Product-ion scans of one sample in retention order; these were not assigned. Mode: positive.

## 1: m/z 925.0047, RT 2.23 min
922.009/100; 923.016/38; 789.991/18; 677.979/12; 790.985/4; 229.918/4; 678.978/4; 321.928/4; 454.939/3; 566.959/3

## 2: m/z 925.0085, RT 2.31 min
922.010/100; 923.013/30; 789.983/15; 677.978/9; 790.993/5; 453.943/4; 678.972/4; 565.962/4; 247.932/4; 321.933/4

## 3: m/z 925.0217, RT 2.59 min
922.010/100; 923.015/39; 677.975/15; 789.991/13; 565.970/6; 453.949/6; 790.996/4; 454.937/4; 678.980/4; 247.924/3

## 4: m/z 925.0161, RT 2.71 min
922.009/100; 923.010/41; 789.985/17; 677.978/14; 247.933/5; 453.947/5; 563.968/4; 678.978/4; 442.990/4; 790.993/4

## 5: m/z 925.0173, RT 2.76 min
922.008/100; 923.012/40; 789.987/16; 677.977/15; 565.968/8; 319.930/7; 790.989/4; 433.941/4; 321.926/4; 361.937/4

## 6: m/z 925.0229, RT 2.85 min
922.011/100; 923.007/32; 789.990/9; 677.974/9; 565.966/6; 453.953/5; 790.991/5; 433.945/4; 321.929/3; 675.973/3

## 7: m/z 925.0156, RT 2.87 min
922.010/100; 923.013/35; 789.992/15; 677.977/9; 565.962/7; 545.958/4; 321.928/3; 454.948/3; 921.800/3; 923.243/3

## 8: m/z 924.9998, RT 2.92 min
922.009/100; 923.010/26; 789.986/15; 677.982/9; 565.963/6; 453.946/5; 321.935/4; 657.984/3; 790.994/3; 566.945/3

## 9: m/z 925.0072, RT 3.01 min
922.009/100; 923.014/23; 789.990/10; 677.975/9; 565.962/7; 453.947/4; 321.923/4; 657.972/3; 791.014/3; 341.941/3

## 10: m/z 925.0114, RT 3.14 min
922.011/100; 923.017/26; 789.990/12; 677.980/7; 250.914/4; 678.976/3; 565.970/3; 790.987/3; 925.005/2; 657.958/2

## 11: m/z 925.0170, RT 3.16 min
922.010/100; 923.013/30; 789.988/13; 790.988/10; 677.976/9; 321.927/4; 433.943/4; 565.965/4; 566.946/3; 250.913/3

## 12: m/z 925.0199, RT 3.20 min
922.008/100; 923.005/37; 677.974/11; 789.988/11; 321.932/7; 453.957/6; 565.963/6; 678.972/6; 545.957/5; 229.919/4

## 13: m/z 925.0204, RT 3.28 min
922.010/100; 923.010/37; 677.973/15; 789.986/14; 790.998/6; 431.950/5; 565.961/4; 545.956/4; 678.972/4; 321.929/4

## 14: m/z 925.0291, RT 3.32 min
922.010/100; 923.008/32; 789.990/21; 677.976/14; 565.957/8; 790.994/5; 341.933/5; 250.905/5; 678.975/5; 433.938/4

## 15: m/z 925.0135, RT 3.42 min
922.009/100; 923.011/40; 789.988/12; 677.978/8; 565.959/6; 678.976/6; 657.970/6; 321.931/5; 247.938/5; 790.992/4

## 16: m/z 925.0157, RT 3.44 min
922.011/100; 923.012/41; 789.987/15; 677.979/14; 321.929/6; 565.961/5; 453.956/4; 678.965/4; 657.965/4; 341.933/3

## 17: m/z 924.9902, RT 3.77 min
922.010/100; 923.012/37; 677.972/13; 789.994/11; 565.972/7; 453.948/7; 545.952/7; 321.931/5; 678.973/4; 361.946/4

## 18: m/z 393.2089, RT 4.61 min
393.209/100; 218.004/12; 120.081/11; 215.095/11; 281.104/11; 338.768/11; 104.031/11; 142.021/11; 97.969/10; 175.095/10

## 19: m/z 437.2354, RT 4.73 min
437.235/100; 323.368/10; 209.050/10; 349.010/9; 295.797/7; 393.079/7; 200.134/7; 228.131/7; 313.216/7; 132.956/7

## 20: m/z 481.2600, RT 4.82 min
481.265/100; 130.107/11; 314.203/10; 138.858/7; 241.157/7; 403.181/7; 323.221/7; 276.939/7; 475.425/7; 392.030/7

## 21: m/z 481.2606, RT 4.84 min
481.260/100; 155.069/16; 273.877/15; 120.081/14; 177.053/14; 253.909/13; 250.902/13; 266.162/13; 246.952/13; 95.052/12

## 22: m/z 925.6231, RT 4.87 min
922.014/100; 923.013/45; 789.993/25; 677.980/15; 924.009/10; 433.953/7; 453.946/5; 566.963/5; 790.999/5; 431.960/5

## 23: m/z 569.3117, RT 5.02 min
569.317/100; 328.015/13; 203.070/11; 312.062/11; 567.772/11; 550.127/10; 328.077/10; 136.003/10; 271.904/10; 181.084/9

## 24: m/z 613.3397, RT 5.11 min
613.337/100; 448.925/10; 611.319/10; 452.767/10; 150.020/10; 392.885/9; 332.039/9; 284.038/9; 167.930/9; 397.245/8

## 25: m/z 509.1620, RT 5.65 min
207.065/100; 175.039/55; 409.109/13; 391.098/13; 208.069/11; 119.050/11; 147.044/11; 229.048/7; 509.165/6; 148.046/4

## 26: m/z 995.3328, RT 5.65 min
509.162/100; 207.066/35; 510.163/30; 391.100/18; 409.110/9; 369.122/8; 208.066/6; 511.170/6; 392.100/4; 229.050/4

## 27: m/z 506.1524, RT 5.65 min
207.066/100; 175.039/43; 147.044/15; 119.050/13; 409.111/6; 176.045/6; 208.068/6; 391.096/5; 229.049/4; 295.012/4

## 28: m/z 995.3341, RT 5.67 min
509.162/100; 207.066/44; 510.168/40; 369.116/20; 391.098/17; 409.109/11; 531.130/11; 392.105/10; 410.105/9; 351.098/8

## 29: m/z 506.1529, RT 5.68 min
207.065/100; 175.040/40; 147.046/22; 208.068/17; 229.048/11; 391.099/11; 409.111/7; 351.098/6; 119.049/6; 407.065/5

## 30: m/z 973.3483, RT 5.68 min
207.066/100; 369.114/30; 208.071/27; 175.041/15; 208.104/11; 295.947/11; 227.070/10; 225.079/10; 237.100/10; 261.066/10

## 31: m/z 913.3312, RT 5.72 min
177.055/100; 339.108/32; 321.096/16; 178.058/14; 195.066/8; 145.028/7; 340.107/7; 322.101/5; 341.115/4; 127.042/3

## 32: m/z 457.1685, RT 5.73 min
177.055/100; 145.029/55; 149.061/19; 339.106/15; 178.058/13; 146.035/11; 281.114/9; 127.041/7; 137.056/7; 210.930/7

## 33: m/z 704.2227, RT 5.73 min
177.055/100; 145.033/29; 514.138/25; 495.118/24; 289.092/19; 134.046/19; 158.999/17; 499.321/17; 151.035/16; 201.008/16

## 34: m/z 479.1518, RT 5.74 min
177.055/100; 145.029/35; 199.033/18; 178.058/18; 379.112/11; 479.147/10; 361.091/10; 146.030/10; 149.062/10; 380.105/7

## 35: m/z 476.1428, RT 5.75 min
177.056/100; 145.029/35; 117.033/30; 178.058/19; 149.059/16; 321.096/15; 146.036/14; 379.096/11; 361.086/10; 339.121/9

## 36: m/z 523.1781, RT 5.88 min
207.065/100; 175.039/63; 208.068/37; 119.051/30; 409.114/20; 523.175/17; 147.045/16; 176.043/13; 229.042/11; 210.061/10

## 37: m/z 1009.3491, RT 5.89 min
509.161/100; 207.068/32; 523.180/28; 510.167/24; 391.101/20; 392.097/18; 409.109/17; 369.127/17; 407.047/16; 524.170/14

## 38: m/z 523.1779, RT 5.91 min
207.067/100; 175.040/51; 229.046/24; 208.068/24; 119.050/20; 160.057/17; 147.048/17; 391.105/12; 176.046/11; 409.101/9

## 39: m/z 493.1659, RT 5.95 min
177.054/100; 145.029/31; 361.088/23; 199.036/21; 379.106/16; 127.040/15; 149.058/15; 178.059/13; 117.035/12; 195.068/7

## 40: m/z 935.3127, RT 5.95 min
479.152/100; 361.089/30; 480.156/23; 177.053/20; 379.100/17; 481.156/9; 178.062/6; 362.088/6; 199.039/6; 339.105/5

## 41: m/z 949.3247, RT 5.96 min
493.166/100; 479.154/62; 177.055/53; 361.090/37; 379.099/26; 480.155/24; 494.170/18; 199.038/15; 495.166/10; 513.136/8

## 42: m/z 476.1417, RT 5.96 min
177.055/100; 145.029/33; 379.096/18; 178.060/16; 361.089/13; 199.035/10; 117.036/9; 275.024/6; 293.037/6; 149.060/5

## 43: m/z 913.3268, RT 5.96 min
177.056/100; 339.108/44; 321.102/17; 145.028/13; 195.066/12; 179.064/11; 340.111/10; 178.059/9; 162.182/8; 247.096/7

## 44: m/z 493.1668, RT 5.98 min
177.054/100; 145.028/41; 199.037/17; 149.062/17; 117.034/12; 146.037/12; 179.054/11; 178.057/11; 361.087/9; 379.096/8

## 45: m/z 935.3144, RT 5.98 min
479.156/100; 361.095/27; 379.104/19; 177.057/18; 481.146/14; 339.108/13; 480.153/11; 188.191/11; 477.662/11; 435.212/10

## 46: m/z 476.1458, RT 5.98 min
177.055/100; 145.027/60; 117.032/29; 199.034/23; 361.086/23; 379.103/17; 191.044/13; 132.062/11; 109.114/11; 151.038/11

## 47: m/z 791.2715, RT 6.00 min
407.132/100; 408.135/35; 105.033/18; 289.069/17; 249.077/7; 307.083/7; 410.130/6; 409.129/5; 267.087/4; 288.088/4

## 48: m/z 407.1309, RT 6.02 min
105.035/100; 127.036/13; 307.071/12; 289.067/12; 106.037/11; 310.005/9; 407.130/9; 260.883/8; 127.885/7; 305.035/7

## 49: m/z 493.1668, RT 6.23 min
177.056/100; 361.086/52; 145.030/32; 201.048/22; 380.111/17; 179.060/16; 178.059/16; 199.036/15; 137.063/15; 265.035/14

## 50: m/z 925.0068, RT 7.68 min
922.011/100; 923.015/34; 789.986/17; 677.986/10; 453.955/8; 791.002/5; 678.977/5; 451.953/5; 474.944/5; 545.968/5

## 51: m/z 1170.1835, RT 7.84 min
249.185/100; 943.987/22; 249.039/18; 198.925/14; 698.189/13; 250.180/12; 709.261/12; 251.189/11; 289.167/11; 205.131/11

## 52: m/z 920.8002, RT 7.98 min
677.981/100; 790.001/97; 565.960/43; 678.979/36; 657.969/29; 563.971/28; 790.999/25; 247.930/23; 543.963/22; 545.954/22

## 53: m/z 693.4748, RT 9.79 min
693.475/100; 158.963/16; 369.051/15; 420.866/13; 676.193/13; 648.519/12; 130.003/11; 134.018/11; 187.059/11; 540.292/11

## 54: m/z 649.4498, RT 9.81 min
649.448/100; 343.116/11; 184.915/11; 176.999/9; 129.987/8; 158.969/8; 581.363/8; 175.029/8; 559.069/8; 456.824/8

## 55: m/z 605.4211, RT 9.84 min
605.423/100; 158.965/18; 393.690/9; 102.101/9; 381.917/9; 398.841/8; 595.770/8; 471.142/8; 534.940/8; 545.394/8

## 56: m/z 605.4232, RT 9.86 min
605.419/100; 594.604/13; 255.847/11; 184.889/11; 361.179/11; 96.056/10; 308.216/10; 184.926/10; 262.928/10; 375.448/10

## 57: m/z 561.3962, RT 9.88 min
561.398/100; 129.987/14; 426.031/8; 220.934/8; 496.181/7; 320.246/7; 329.881/7; 226.941/7; 344.141/7; 426.372/7

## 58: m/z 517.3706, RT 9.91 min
517.366/100; 302.031/10; 200.858/10; 515.080/9; 194.933/8; 417.021/8; 369.801/8; 455.693/8; 460.207/8; 317.077/7

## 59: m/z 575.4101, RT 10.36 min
575.413/100; 141.062/9; 357.968/9; 171.057/9; 359.875/9; 178.918/9; 210.014/9; 256.982/9; 383.852/8; 573.538/8

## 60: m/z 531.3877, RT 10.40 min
531.389/100; 124.981/9; 491.066/9; 204.912/8; 317.883/7; 431.438/7; 220.937/7; 279.918/7; 376.313/6; 415.004/6

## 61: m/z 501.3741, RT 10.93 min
501.376/100; 378.958/13; 185.047/12; 130.926/10; 380.432/9; 253.868/9; 341.146/8; 397.173/8; 185.007/7; 354.928/7

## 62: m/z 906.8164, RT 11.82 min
226.952/100; 362.930/22; 158.965/20; 430.922/19; 421.676/11; 280.901/11; 381.742/10; 436.089/10; 527.884/10; 890.774/10

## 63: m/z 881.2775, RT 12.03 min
471.107/100; 473.105/99; 172.117/86; 474.115/22; 265.954/20; 472.105/19; 116.051/18; 158.960/16; 475.095/12; 166.034/12

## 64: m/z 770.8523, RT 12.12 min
226.954/100; 158.963/34; 227.958/19; 362.931/13; 430.925/13; 570.348/13; 294.932/13; 499.378/13; 129.996/12; 145.959/12

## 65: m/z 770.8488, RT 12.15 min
226.950/100; 158.963/44; 362.922/25; 226.983/16; 227.944/16; 498.891/16; 685.384/16; 106.118/15; 284.115/15; 295.940/15

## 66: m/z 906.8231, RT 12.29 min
226.954/100; 158.964/20; 430.910/20; 329.249/14; 442.840/13; 250.203/12; 869.488/12; 292.973/11; 252.879/11; 592.835/11

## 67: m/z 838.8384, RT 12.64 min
226.952/100; 158.964/34; 430.907/31; 362.928/26; 294.939/18; 225.959/12; 400.914/12; 184.896/11; 178.881/11; 152.015/10

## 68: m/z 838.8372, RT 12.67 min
226.951/100; 362.929/58; 430.916/35; 158.965/22; 363.936/16; 566.875/12; 159.970/10; 294.940/10; 836.583/10; 498.901/9

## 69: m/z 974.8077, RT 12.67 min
226.952/100; 430.914/48; 362.925/30; 498.904/23; 294.934/20; 158.961/12; 301.209/12; 599.337/11; 200.960/10; 341.330/10

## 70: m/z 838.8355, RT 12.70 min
226.953/100; 362.928/51; 158.964/27; 430.912/25; 242.923/16; 214.950/12; 198.903/11; 294.939/11; 320.857/11; 351.730/10

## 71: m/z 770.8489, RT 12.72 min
226.953/100; 362.928/55; 158.966/32; 430.916/18; 136.879/13; 228.952/12; 174.082/11; 159.974/11; 227.959/11; 296.959/11

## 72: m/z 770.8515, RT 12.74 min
226.951/100; 158.964/34; 362.927/14; 294.945/14; 430.934/13; 430.897/10; 352.797/8; 262.138/8; 294.887/8; 543.346/7

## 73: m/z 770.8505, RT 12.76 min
226.952/100; 158.963/43; 294.937/11; 362.924/11; 430.914/11; 663.413/10; 141.135/9; 284.894/8; 227.953/7; 242.925/7

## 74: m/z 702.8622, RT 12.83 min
226.951/100; 158.966/48; 159.959/11; 227.953/9; 362.935/9; 158.929/8; 224.013/7; 318.358/7; 158.833/7; 329.233/7

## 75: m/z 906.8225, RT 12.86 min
226.953/100; 430.909/37; 158.964/31; 362.924/30; 566.890/29; 363.927/20; 348.961/14; 164.926/13; 228.961/12; 634.880/12

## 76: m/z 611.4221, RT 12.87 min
611.420/100; 336.913/16; 350.271/15; 138.879/13; 608.399/12; 200.968/12; 121.016/11; 270.982/11; 350.845/10; 197.966/10

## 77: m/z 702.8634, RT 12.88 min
226.951/100; 158.963/52; 362.930/15; 231.934/10; 671.435/10; 294.955/8; 130.994/8; 226.849/8; 370.694/8; 272.926/7

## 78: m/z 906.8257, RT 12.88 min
226.951/100; 430.913/51; 362.923/47; 294.935/23; 158.963/20; 228.955/16; 702.864/15; 357.151/12; 270.223/11; 157.862/11

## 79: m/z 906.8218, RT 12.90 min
226.953/100; 362.925/52; 158.966/39; 430.920/21; 363.939/14; 498.910/13; 258.177/11; 634.892/11; 160.968/11; 620.853/10

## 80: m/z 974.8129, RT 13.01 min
226.952/100; 430.909/25; 362.926/22; 158.964/20; 363.924/17; 294.938/14; 498.897/13; 228.953/11; 394.129/10; 404.905/10

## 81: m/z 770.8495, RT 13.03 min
226.952/100; 362.929/25; 158.964/25; 227.955/17; 294.942/11; 727.482/10; 430.900/9; 223.058/8; 108.081/8; 620.918/8

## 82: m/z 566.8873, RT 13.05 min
158.964/100; 226.951/39; 282.275/20; 227.955/14; 285.130/10; 147.967/9; 563.838/9; 159.969/9; 271.153/9; 310.328/9

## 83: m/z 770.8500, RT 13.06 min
226.953/100; 158.965/70; 227.960/24; 430.920/19; 362.933/19; 401.102/11; 159.972/11; 180.996/10; 737.718/10; 604.327/10

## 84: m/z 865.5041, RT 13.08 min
797.519/100; 798.520/54; 519.296/33; 799.526/19; 520.289/10; 521.301/8; 158.969/8; 299.075/7; 335.257/6; 363.263/5

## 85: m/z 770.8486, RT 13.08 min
226.951/100; 158.964/39; 362.930/30; 227.961/12; 244.970/10; 619.333/9; 702.862/9; 559.451/9; 225.834/9; 294.938/9

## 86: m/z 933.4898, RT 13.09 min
797.524/100; 798.527/61; 519.295/23; 226.951/22; 520.298/16; 799.522/12; 515.967/10; 635.454/9; 158.972/9; 593.359/9

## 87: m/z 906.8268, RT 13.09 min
226.952/100; 797.523/35; 362.929/25; 294.944/20; 430.913/19; 227.956/17; 798.525/17; 363.933/14; 158.966/14; 799.528/14

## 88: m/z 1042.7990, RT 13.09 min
226.950/100; 362.928/34; 158.967/31; 798.532/27; 430.908/26; 294.942/25; 797.520/20; 519.288/18; 559.277/17; 259.073/15

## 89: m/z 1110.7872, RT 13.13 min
226.951/100; 430.918/38; 362.923/37; 566.889/27; 265.963/20; 227.956/16; 158.966/16; 770.855/14; 216.927/11; 456.944/11

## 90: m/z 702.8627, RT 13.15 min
226.951/100; 158.965/48; 227.954/11; 294.934/11; 362.928/9; 117.839/9; 283.271/8; 160.979/8; 556.869/7; 339.248/7

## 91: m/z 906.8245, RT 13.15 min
226.953/100; 362.925/39; 430.917/29; 158.962/28; 227.954/15; 566.882/14; 227.044/14; 498.902/13; 294.943/13; 363.923/13

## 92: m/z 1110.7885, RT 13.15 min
226.952/100; 362.927/32; 158.963/24; 498.887/14; 278.199/11; 430.913/11; 266.974/9; 906.836/9; 118.960/9; 421.880/9

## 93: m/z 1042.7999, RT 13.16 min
226.952/100; 362.928/42; 430.913/25; 498.896/22; 566.903/19; 158.964/18; 227.961/17; 634.879/14; 159.964/13; 265.963/13

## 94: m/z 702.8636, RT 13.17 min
226.951/100; 158.964/71; 362.929/22; 671.455/10; 183.052/9; 184.899/9; 227.954/8; 227.004/8; 337.922/7; 609.263/7

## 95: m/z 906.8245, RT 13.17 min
226.952/100; 430.912/43; 362.924/32; 294.937/25; 265.964/12; 702.833/11; 431.927/11; 873.545/11; 158.961/11; 498.912/11

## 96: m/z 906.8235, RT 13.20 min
226.951/100; 430.914/44; 362.928/31; 158.962/24; 498.896/16; 294.943/14; 147.060/12; 402.059/12; 208.026/11; 657.108/10

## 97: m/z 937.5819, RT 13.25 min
937.588/100; 226.947/35; 681.343/14; 659.373/14; 776.551/12; 158.960/11; 362.921/11; 775.516/10; 464.877/9; 521.311/8

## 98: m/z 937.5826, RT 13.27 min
937.587/100; 681.335/63; 226.948/30; 659.372/26; 682.340/21; 519.292/19; 775.529/19; 405.147/19; 659.336/17; 127.047/14

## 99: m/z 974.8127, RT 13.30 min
226.951/100; 430.913/76; 362.927/55; 158.962/31; 498.893/28; 294.939/23; 431.914/18; 273.708/15; 330.243/15; 603.358/15

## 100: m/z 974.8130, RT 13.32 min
226.950/100; 362.925/50; 430.911/39; 294.941/20; 158.963/19; 566.891/17; 520.319/14; 567.876/14; 971.124/14; 197.968/14

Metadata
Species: Psychotria gracilenta
Instrument: impact
Preparation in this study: Plant extracts analysed at 10x, 20x or 100x dilution by LC-MS/MS on a Bruker impact QTOF.
Dose: 100x dilution
Material: plant extract
Title: Psychotria Plant Extracts
Tags: Psychotria, Plant
